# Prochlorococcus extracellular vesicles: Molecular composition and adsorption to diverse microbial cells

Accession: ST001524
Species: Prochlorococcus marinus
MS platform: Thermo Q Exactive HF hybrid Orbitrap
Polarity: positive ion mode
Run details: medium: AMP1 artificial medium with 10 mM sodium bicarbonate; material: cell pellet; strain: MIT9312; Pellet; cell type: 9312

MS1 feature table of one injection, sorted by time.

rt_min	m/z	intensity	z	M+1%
14.50	385.943	5.8e4	-	-
14.52	299.981	1.5e5	-	-
14.52	325.030	1.1e5	-	-
14.52	284.967	1.0e5	-	-
14.52	130.123	8.1e4	-	-
14.52	342.958	6.5e4	-	-
14.52	406.916	6.2e4	-	-
14.53	282.970	3.9e5	-	-
14.53	184.030	2.1e5	-	-
14.57	340.960	1.4e5	-	-
14.57	281.936	9.9e4	-	-
14.57	298.947	7.2e4	-	-
14.57	242.977	6.8e4	-	-
14.57	475.962	5.9e4	-	-
14.58	223.945	1.3e5	-	-
14.58	283.970	1.0e5	-	-
14.58	357.972	6.4e4	-	-
14.58	326.031	5.9e4	-	-
14.60	473.964	1.0e5	-	-
14.60	341.994	8.1e4	-	-
14.61	341.961	5.7e4	-	-
14.66	157.109	1.0e5	-	-
14.66	86.084	6.1e4	-	-
14.68	88.088	8.3e4	-	-
14.76	225.207	1.9e5	-	-
14.76	183.073	9.0e4	-	-
14.79	356.076	6.0e4	-	-
14.87	209.052	1.2e5	-	-
14.90	236.052	9.2e4	-	-
14.90	217.007	6.6e4	-	-
14.92	253.016	8.1e4	-	-
14.93	606.085	3.5e5	1	19
14.93	444.032	1.2e5	-	-
14.93	628.053	1.1e5	1	39
14.93	195.025	9.9e4	-	-
14.98	193.057	1.3e5	-	-
14.99	310.009	1.3e5	-	-
15.04	126.041	8.0e4	-	-
15.07	636.096	1.0e5	-	-
15.07	353.981	6.0e4	-	-
15.14	718.280	1.8e5	1	34
15.15	306.075	1.1e5	-	-
15.18	142.120	6.4e4	-	-
15.20	143.067	8.2e4	-	-
15.21	308.091	3.4e5	1	11
15.21	324.015	1.8e5	-	-
15.21	166.082	1.1e5	-	-
15.21	365.049	9.1e4	-	-
15.23	82.014	3.3e5	-	-
15.36	203.150	2.0e5	-	-
15.43	128.118	1.9e5	-	-
15.48	279.001	7.9e4	-	-
15.56	295.978	9.4e4	-	-
15.61	354.978	5.5e4	-	-
15.64	259.255	6.7e4	-	-
15.68	224.055	5.7e4	-	-
15.73	598.069	7.5e4	-	-
15.78	367.094	7.7e4	-	-
15.79	275.091	6.8e4	-	-
15.79	142.119	5.7e4	-	-
15.81	125.045	9.9e4	-	-
15.89	223.021	2.2e5	-	-
15.92	155.129	6.1e4	-	-
15.95	396.005	5.8e4	-	-
15.97	164.034	6.8e4	-	-
15.97	492.035	5.5e4	-	-
16.05	101.108	7.0e4	-	-
16.05	112.062	7.0e4	-	-
16.06	428.037	1.7e5	-	-
16.06	359.139	6.2e4	-	-
16.09	491.033	1.7e5	-	-
16.12	113.082	6.1e4	-	-
16.12	104.090	5.8e4	-	-
16.22	744.083	6.0e4	-	-
16.23	106.087	1.3e5	-	-
16.23	626.910	6.1e4	-	-
16.36	127.098	1.9e5	-	-
16.36	153.113	6.0e4	-	-
16.41	189.160	6.0e5	1	9
16.41	133.097	2.1e5	-	-
16.42	307.956	5.6e4	-	-
16.42	144.138	5.4e4	-	-
16.44	116.071	2.1e5	-	-
16.44	196.093	5.6e4	-	-
16.47	222.681	7.0e4	-	-
16.55	111.079	5.4e4	-	-
16.61	165.064	1.8e5	-	-
16.64	171.149	3.8e5	-	-
16.64	140.004	9.8e4	-	-
16.64	113.108	6.4e4	-	-
16.70	615.157	7.7e4	-	-
16.70	636.131	5.8e4	-	-
16.74	115.059	6.4e4	-	-
16.80	100.087	2.9e5	-	-
16.81	671.865	5.4e4	-	-
16.83	181.052	7.1e4	-	-
16.94	243.016	7.9e4	-	-
16.96	635.128	1.6e5	-	-
17.00	437.997	1.8e5	-	-
17.00	528.354	7.8e4	-	-
17.10	120.102	8.8e4	-	-
17.26	142.120	5.4e4	-	-
17.31	137.065	6.2e4	-	-
17.35	525.894	6.1e4	-	-
17.39	352.980	1.2e5	-	-
17.43	222.024	1.9e5	-	-
17.43	410.971	8.0e4	-	-
17.43	480.940	5.5e4	-	-
17.45	241.982	5.7e4	-	-
17.48	123.055	3.2e5	-	-
17.50	628.909	5.6e4	-	-
17.51	241.019	4.3e5	-	-
17.51	454.961	1.3e5	-	-
17.51	222.058	1.2e5	-	-
17.53	365.947	7.9e4	-	-
17.54	227.018	2.0e5	-	-
17.54	255.098	1.8e5	-	-
17.54	523.896	1.1e5	-	-
17.54	438.998	9.4e4	-	-
17.54	395.008	6.7e4	-	-
17.56	167.047	1.3e5	-	-
17.56	132.113	8.9e4	-	-
17.62	257.933	1.7e5	-	-
17.62	439.994	8.8e4	1	37
17.62	84.012	5.9e4	-	-
17.65	254.999	6.6e4	-	-
17.70	500.949	8.7e4	-	-
17.72	200.042	4.4e5	-	-
17.72	152.036	1.7e5	-	-
17.76	183.028	6.3e5	-	-
17.76	269.011	3.4e5	-	-
17.78	271.008	1.0e5	-	-
17.80	138.027	1.2e5	-	-
17.90	201.039	5.1e5	1	14
17.90	124.044	4.7e5	-	-
17.92	253.965	2.6e5	-	-
17.92	314.997	2.0e5	-	-
17.92	394.007	1.4e5	-	-
17.92	498.951	1.4e5	-	-
17.92	455.961	7.7e4	-	-
17.92	586.904	5.4e4	-	-
17.94	240.022	4.0e5	-	-
17.94	396.971	9.9e4	-	-
17.94	321.957	6.5e4	-	-
17.94	164.034	6.3e4	-	-
17.95	104.082	2.9e5	-	-
17.95	456.959	8.4e4	-	-
17.95	669.865	6.2e4	1	69
17.97	167.068	3.3e5	-	-
17.97	499.952	9.6e4	-	-
18.00	158.015	6.6e4	-	-
18.03	318.112	1.5e5	-	-
18.06	183.078	1.4e5	-	-
18.08	104.090	6.3e4	-	-
18.11	126.078	7.1e4	-	-
18.14	216.085	5.8e4	-	-
18.15	99.067	1.4e5	-	-
18.22	130.086	5.5e5	-	-
18.25	189.062	1.1e5	-	-
18.25	209.075	6.2e4	-	-
18.26	251.135	1.6e5	-	-
18.30	84.081	1.3e5	-	-
18.30	210.109	6.1e4	-	-
18.31	199.180	6.1e4	-	-
18.31	148.116	5.6e4	-	-
18.33	88.051	2.1e5	-	-
18.44	124.038	8.1e4	-	-
18.47	242.020	1.3e5	-	-
18.47	240.986	1.0e5	-	-
18.47	128.071	5.8e4	-	-
18.50	154.990	1.0e5	-	-
18.50	350.017	9.9e4	-	-
18.51	199.006	1.8e5	-	-
18.53	231.983	4.4e5	1	27
18.53	238.988	3.1e5	-	-
18.53	524.897	6.8e4	-	-
18.55	239.985	3.4e5	-	-
18.55	179.997	9.4e4	-	-
18.55	254.966	8.0e4	-	-
18.55	128.093	7.0e4	-	-
18.64	270.012	1.0e5	-	-
18.70	126.078	7.4e4	-	-
18.72	165.064	1.7e5	-	-
18.75	273.996	6.4e4	-	-
18.77	167.062	6.2e4	-	-
18.80	141.085	9.0e4	-	-
18.86	150.051	9.5e4	-	-
18.88	164.034	6.6e4	-	-
18.88	209.026	6.0e4	-	-
18.92	238.115	2.1e5	-	-
18.94	237.081	7.3e4	-	-
18.94	197.101	5.5e4	-	-
18.95	130.098	1.6e5	-	-
18.95	118.097	6.1e4	-	-
18.95	207.992	5.6e4	-	-
18.95	146.093	5.6e4	-	-
19.02	337.935	6.6e4	-	-
19.20	142.054	9.2e4	-	-
19.22	145.108	9.5e4	-	-
19.22	225.984	5.6e4	-	-
19.25	100.025	6.2e4	-	-
19.27	196.017	7.1e4	-	-
19.31	267.976	1.2e5	-	-
19.33	166.071	3.4e5	-	-
19.33	153.033	2.1e5	-	-
19.35	165.064	1.7e5	-	-
19.45	184.075	1.9e5	-	-
19.49	542.941	7.1e4	-	-
19.50	314.002	2.1e5	-	-
19.50	226.021	1.8e5	-	-
19.50	193.063	1.5e5	-	-
19.50	240.998	1.0e5	-	-
19.52	223.987	1.7e5	-	-
19.52	328.978	7.8e4	-	-
19.56	118.065	3.0e5	-	-
19.56	231.116	1.7e5	-	-
19.56	215.093	1.5e5	-	-
19.56	216.085	5.7e4	-	-
19.56	359.139	5.7e4	-	-
19.60	165.051	2.9e5	-	-
19.61	206.078	1.6e5	-	-
19.61	112.062	6.5e4	-	-
19.66	104.090	5.8e4	-	-
19.69	244.191	1.4e5	-	-
19.69	210.072	9.5e4	-	-
19.75	244.264	2.9e5	-	-
19.75	276.196	2.3e5	-	-
19.75	226.180	2.2e5	-	-
19.75	391.285	2.0e5	-	-
19.75	228.196	1.3e5	-	-
19.75	149.023	9.3e4	-	-
19.75	415.211	6.9e4	-	-
19.75	212.165	5.6e4	-	-
19.75	112.062	5.5e4	-	-
19.77	128.118	1.6e5	-	-
19.81	111.079	5.5e4	-	-
19.88	194.059	2.0e5	-	-
19.88	121.076	5.7e4	-	-
19.91	155.982	1.2e5	-	-
19.94	181.048	1.6e5	-	-
19.94	496.918	7.6e4	1	42
19.94	150.077	6.8e4	-	-
19.99	255.963	8.0e4	-	-
19.99	247.960	6.4e4	-	-
20.00	208.039	1.9e5	-	-
20.00	284.988	9.7e4	-	-
20.02	169.046	1.4e5	-	-
20.08	123.075	1.0e5	-	-
20.08	195.032	5.9e4	-	-
20.10	142.052	2.6e5	-	-
20.16	143.048	3.3e5	-	-
20.16	261.998	5.4e4	-	-
20.17	346.950	5.7e4	-	-
20.21	348.977	8.3e4	-	-
20.27	87.092	2.4e5	-	-
20.27	128.118	1.8e5	-	-
20.30	340.970	5.6e4	-	-
20.35	86.072	3.8e5	-	-
20.36	143.011	9.4e4	-	-
20.36	184.037	7.1e4	-	-
20.38	260.997	1.6e5	-	-
20.38	201.973	5.5e4	-	-
20.39	203.007	3.8e5	1	14
20.39	244.033	1.9e5	-	-
20.39	157.028	1.3e5	-	-
20.41	259.963	1.1e5	-	-
20.41	212.986	9.4e4	-	-
20.44	154.061	6.1e4	-	-
20.47	218.984	6.9e4	-	-
20.50	237.001	1.7e5	-	-
20.57	205.004	6.6e4	-	-
20.58	239.964	6.6e4	-	-
20.58	260.011	5.4e4	-	-
20.62	276.975	6.5e4	-	-
20.68	140.021	1.7e5	-	-
20.76	87.092	2.6e5	-	-
20.76	128.118	2.3e5	-	-
20.76	165.064	1.5e5	-	-
20.77	99.069	6.0e4	-	-
20.87	104.090	7.4e4	-	-
20.87	269.939	5.4e4	-	-
20.93	165.077	6.4e4	-	-
20.95	145.097	1.8e5	-	-
20.95	143.082	1.4e5	-	-
20.95	195.088	7.6e4	-	-
20.96	238.951	1.1e5	-	-
20.96	243.000	9.4e4	-	-
20.96	319.937	8.4e4	-	-
20.96	85.051	7.2e4	-	-
20.98	237.954	1.1e5	-	-
20.98	136.946	8.0e4	-	-
20.98	281.945	5.8e4	-	-
20.99	236.953	2.7e5	-	-
20.99	195.974	1.6e5	-	-
20.99	137.980	1.0e5	-	-
20.99	235.963	7.4e4	-	-
21.01	303.960	9.9e4	-	-
21.09	221.987	1.8e5	-	-
21.12	234.929	6.0e4	-	-
21.17	219.989	5.9e5	-	-
21.17	302.925	2.3e5	-	-
21.17	202.917	2.2e5	-	-
21.17	220.990	1.6e5	-	-
21.17	222.921	9.4e4	-	-
21.18	303.926	8.8e4	-	-
21.20	223.955	1.1e5	-	-
21.21	242.910	1.6e5	-	-
21.21	300.903	1.3e5	-	-
21.21	384.872	8.7e4	1	33
21.21	370.894	8.0e4	-	-
21.21	160.902	5.9e4	-	-
21.23	112.062	6.4e4	-	-
21.24	124.051	8.5e4	-	-
21.26	105.066	1.2e5	-	-
21.28	130.061	1.3e5	-	-
21.29	115.051	1.1e5	-	-
21.32	250.051	1.6e5	-	-
21.34	198.185	7.2e4	-	-
21.37	97.992	3.4e5	-	-
21.39	172.072	6.3e4	-	-
21.39	117.070	5.4e4	-	-
21.40	128.118	1.6e5	-	-
21.40	236.077	1.4e5	-	-
21.42	167.013	2.4e5	-	-
21.43	150.066	7.7e4	-	-
21.45	414.848	6.0e4	-	-
21.46	432.846	8.4e4	-	-
21.46	194.085	7.8e4	-	-
21.46	228.069	6.4e4	-	-
21.46	670.753	5.8e4	-	-
21.48	234.077	5.5e5	1	8
21.48	632.785	6.4e4	-	-
21.50	480.819	6.0e4	-	-
21.51	113.060	5.4e4	-	-
21.53	498.818	7.2e4	-	-
21.56	101.035	7.7e4	-	-
21.59	235.967	6.0e4	-	-
21.61	97.040	1.4e5	-	-
21.61	164.093	7.3e4	-	-
21.61	244.902	7.1e4	-	-
21.61	326.884	7.1e4	-	-
21.61	540.833	6.5e4	-	-
21.61	530.816	5.8e4	-	-
21.62	284.927	5.9e5	-	-
21.62	350.899	3.6e5	-	-
21.62	137.071	8.8e4	-	-
21.62	500.841	5.6e4	-	-
21.64	176.093	4.5e5	-	-
21.64	123.067	3.8e5	-	-
21.64	352.896	1.1e5	-	-
21.65	96.045	1.8e5	-	-
21.68	286.924	1.7e5	-	-
21.68	285.928	1.5e5	-	-
21.68	392.855	6.7e4	-	-
21.70	218.955	3.6e5	-	-
21.70	244.935	2.1e5	-	-
21.70	366.874	1.1e5	-	-
21.70	434.869	7.7e4	-	-
21.70	418.868	7.6e4	-	-
21.72	180.061	9.2e4	-	-
21.75	117.066	2.5e5	-	-
21.75	100.040	6.4e4	-	-
21.76	135.067	1.3e5	-	-
21.78	231.983	6.0e4	-	-
21.79	450.845	5.9e4	-	-
21.86	219.956	1.0e5	-	-
21.86	165.077	8.0e4	-	-
21.86	245.935	6.0e4	-	-
21.86	194.104	5.9e4	-	-
21.89	285.961	1.2e5	-	-
21.89	289.958	1.0e5	-	-
21.89	288.924	9.4e4	-	-
21.98	261.946	1.5e5	-	-
21.98	304.922	1.0e5	-	-
21.98	220.953	1.0e5	-	-
22.00	368.897	2.0e5	-	-
22.00	260.913	1.6e5	-	-
22.00	246.932	7.2e4	-	-
22.01	142.061	4.9e5	-	-
22.01	164.093	6.8e4	-	-
22.01	408.889	6.3e4	-	-
22.05	165.071	4.3e5	-	-
22.06	111.067	2.3e5	-	-
22.08	369.898	8.2e4	-	-
22.11	178.098	1.0e5	-	-
22.12	125.090	7.1e4	-	-
22.14	139.087	1.7e5	-	-
22.14	150.103	1.5e5	-	-
22.15	416.871	2.6e5	1	28
22.15	351.900	1.0e5	-	-
22.17	91.051	7.6e4	-	-
22.17	93.022	6.1e4	-	-
22.17	458.827	5.7e4	-	-
22.17	670.755	5.6e4	-	-
22.19	482.843	1.6e5	1	37
22.19	141.077	1.1e5	-	-
22.19	548.815	1.0e5	-	-
22.19	177.114	8.7e4	-	-
22.19	96.958	5.7e4	-	-
22.20	131.118	2.4e5	-	-
